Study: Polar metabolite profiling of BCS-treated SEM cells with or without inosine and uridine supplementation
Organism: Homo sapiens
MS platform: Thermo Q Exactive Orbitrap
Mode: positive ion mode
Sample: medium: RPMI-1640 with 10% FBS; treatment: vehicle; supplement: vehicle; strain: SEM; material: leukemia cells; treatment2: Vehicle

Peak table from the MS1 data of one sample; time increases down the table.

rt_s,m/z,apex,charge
333,289.091,9.1e4,-
333,161.092,9.0e4,-
333,120.062,7.8e4,-
333,355.339,7.6e4,-
333,217.118,7.4e4,-
333,111.055,7.0e4,-
333,217.082,6.6e4,-
333,120.044,6.5e4,-
334,148.097,4.1e5,-
334,103.052,8.7e4,-
334,291.252,6.5e4,-
335,158.117,1.5e5,-
335,120.069,9.5e4,-
335,254.108,6.9e4,-
335,153.091,6.6e4,-
335,773.586,6.3e4,-
336,103.058,8.5e5,-
336,90.055,3.9e5,-
336,232.081,2.6e5,-
336,396.199,9.8e4,-
336,102.027,9.3e4,-
336,370.279,7.8e4,-
336,404.308,7.3e4,-
336,139.050,7.2e4,-
336,256.227,6.8e4,-
336,337.329,6.5e4,-
336,816.643,5.8e4,-
336,319.065,5.4e4,-
337,320.078,3.0e5,-
337,155.154,1.7e5,-
337,203.055,6.6e4,-
337,244.154,5.8e4,-
339,294.081,3.9e5,-
339,276.071,3.4e5,-
339,130.086,2.6e5,-
339,428.083,2.5e5,-
339,350.326,1.3e5,-
339,290.268,9.1e4,-
339,221.121,8.0e4,-
339,428.384,6.9e4,-
339,172.169,6.6e4,-
339,796.540,5.9e4,-
340,119.081,2.7e5,-
340,403.232,7.4e4,-
340,308.279,6.9e4,-
341,104.070,4.0e5,-
341,119.085,1.9e5,-
341,240.050,1.3e5,-
341,326.253,6.6e4,-
341,212.055,6.3e4,-
341,144.102,5.9e4,-
341,172.116,5.7e4,-
341,393.291,5.5e4,-
341,163.133,5.1e4,-
342,146.045,3.3e5,-
342,215.066,1.3e5,-
342,164.055,1.2e5,-
342,750.404,5.8e4,-
343,185.165,1.6e5,-
343,338.088,1.1e5,-
343,302.067,8.8e4,-
343,175.043,8.6e4,-
343,379.972,8.2e4,-
343,489.361,6.2e4,-
344,182.190,3.5e5,-
344,156.029,3.0e5,-
344,445.177,9.1e4,-
344,348.994,5.8e4,-
345,152.057,2.1e5,-
345,71.939,1.6e5,-
345,461.207,8.2e4,-
345,370.331,6.3e4,-
345,153.066,4.9e4,-
347,156.102,3.1e5,-
347,155.107,7.7e4,-
347,170.081,7.2e4,-
348,413.994,3.6e5,-
348,520.073,1.3e5,-
348,413.782,9.2e4,-
348,194.085,7.5e4,-
348,337.104,6.2e4,-
349,211.180,9.3e4,-
350,123.097,2.5e5,-
350,233.065,1.5e5,-
350,142.123,1.2e5,-
350,333.299,7.5e4,-
350,418.007,6.9e4,-
350,256.227,6.0e4,-
350,254.107,4.9e4,-
351,187.126,1.8e5,-
351,514.058,1.3e5,-
351,237.169,7.3e4,-
351,289.091,6.0e4,-
352,413.994,3.5e5,-
352,798.632,6.9e4,-
352,354.248,5.9e4,-
354,241.154,4.2e5,1
354,134.118,1.3e5,-
354,203.175,1.1e5,-
354,280.162,1.1e5,-
